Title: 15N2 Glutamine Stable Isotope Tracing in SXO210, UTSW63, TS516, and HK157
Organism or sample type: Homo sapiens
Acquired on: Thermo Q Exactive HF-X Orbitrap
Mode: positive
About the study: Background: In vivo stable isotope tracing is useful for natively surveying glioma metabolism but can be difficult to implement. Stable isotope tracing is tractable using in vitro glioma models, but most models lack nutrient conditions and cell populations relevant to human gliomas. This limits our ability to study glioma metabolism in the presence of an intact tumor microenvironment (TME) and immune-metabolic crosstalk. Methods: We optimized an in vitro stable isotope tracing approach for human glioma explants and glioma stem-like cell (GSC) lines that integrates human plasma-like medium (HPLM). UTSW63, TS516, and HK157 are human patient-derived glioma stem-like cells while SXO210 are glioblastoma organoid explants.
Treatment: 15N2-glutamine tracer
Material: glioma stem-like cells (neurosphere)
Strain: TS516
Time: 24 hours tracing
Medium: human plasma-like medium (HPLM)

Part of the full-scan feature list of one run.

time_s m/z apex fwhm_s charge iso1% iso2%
490 308.090 3.1e7 7 1 4 3
490 309.087 1.1e7 7 1 6 4
490 179.048 5.6e5 7 - - -
491 346.046 6.2e6 9 1 5 4
491 331.069 2.5e6 9 1 6 4
491 347.043 2.1e6 10 - - -
493 148.060 2.6e7 3 - - -
493 330.072 7.5e6 10 1 4 3
493 84.044 4.0e6 3 - - -
493 352.053 4.3e5 10 - - -
493 368.027 3.3e5 10 - - -
494 113.070 5.1e5 9 - - -
495 84.044 1.4e7 7 1 4 2
495 176.103 1.2e7 7 1 3 -
495 159.076 7.0e6 8 1 3 -
495 214.058 5.6e6 6 1 4 5
495 102.055 4.1e6 5 1 3 -
495 198.084 3.6e6 7 1 5 -
495 148.064 5.8e5 5 - - -
495 374.036 3.8e5 9 - - -
496 149.057 4.7e7 6 1 2 -
496 84.044 1.9e7 10 1 3 1
496 85.041 9.1e6 5 1 3 -
496 103.052 1.7e6 6 - - -
496 80.049 3.4e5 7 - - -
497 148.060 1.0e8 7 1 3 1
497 84.044 2.0e7 6 1 3 1
497 130.050 2.0e7 5 1 2 1
497 104.107 1.5e7 6 - - -
497 85.041 9.1e6 9 1 3 -
497 131.047 7.6e6 6 1 2 -
497 192.024 1.5e6 7 1 9 -
497 250.050 1.5e6 15 1 7 5
497 207.997 8.3e5 7 - - -
497 381.078 5.2e5 16 1 17 -
497 170.042 5.1e5 7 - - -
497 186.016 4.0e5 7 - - -
497 504.178 3.7e5 10 - - -
498 89.071 1.0e6 25 - - -
498 193.021 5.8e5 7 - - -
498 149.023 4.5e5 12 - - -
499 122.081 4.4e6 14 - - -
501 134.044 1.2e6 3 1 9 -
501 98.060 4.6e5 5 - - -
501 200.031 3.4e5 8 - - -
502 162.076 1.0e7 7 1 4 1
502 163.073 2.4e6 7 1 3 -
502 144.065 2.3e6 7 1 4 -
502 145.062 4.0e5 7 - - -
502 116.070 3.6e5 14 - - -
503 104.107 1.3e7 3 1 3 -
504 134.045 1.1e7 5 1 1 1
504 135.042 3.6e6 3 1 3 -
504 89.071 1.2e6 6 - - -
504 88.039 8.8e5 5 - - -
505 104.107 1.2e7 5 - - -
505 122.081 6.2e6 10 - - -
505 178.008 1.3e6 6 - - -
505 365.104 8.3e5 20 - - -
505 193.982 6.7e5 7 - - -
505 179.005 3.2e5 7 - - -
509 104.107 1.1e7 12 - - -
510 331.044 4.6e6 9 1 6 1
510 353.026 1.4e6 8 1 7 -
510 315.079 1.1e6 9 - - -
510 144.927 4.3e5 14 - - -
510 368.999 3.9e5 9 - - -
512 89.071 1.4e6 9 - - -
513 142.026 8.7e5 4 - - -
516 212.052 5.3e5 6 1 6 -
518 142.026 5.9e6 11 1 1 -
518 164.008 1.6e6 9 - - -
518 185.990 6.5e5 8 - - -
518 201.964 5.8e5 11 - - -
519 277.138 4.5e5 8 1 10 -
520 122.081 7.4e6 9 - - -
520 89.071 1.4e6 13 1 3 -
524 106.086 3.4e6 5 - - -
524 156.076 1.0e6 20 - - -
525 203.052 1.9e6 6 1 4 -
525 399.143 1.8e6 14 1 5 6
525 400.139 5.3e5 17 1 12 8
525 346.008 3.6e5 10 1 11 -
526 250.050 2.2e6 15 1 5 5
526 234.076 9.6e5 10 1 7 -
526 83.060 7.5e5 10 - - -
527 122.081 8.4e6 22 - - -
527 317.055 8.2e6 12 1 6 1
527 106.086 6.7e6 8 - - -
527 339.037 1.1e6 12 1 9 -
527 376.992 4.0e5 20 - - -
530 198.037 4.5e6 7 1 3 -
530 214.011 1.4e6 7 1 3 5
530 199.034 1.3e6 7 - - -
530 235.992 4.7e5 8 - - -
530 215.007 3.5e5 7 1 19 -
531 220.018 7.6e5 8 1 4 -
532 263.123 1.6e6 7 1 6 5
533 106.086 6.8e6 12 1 2 -
533 261.030 2.9e6 8 1 4 4
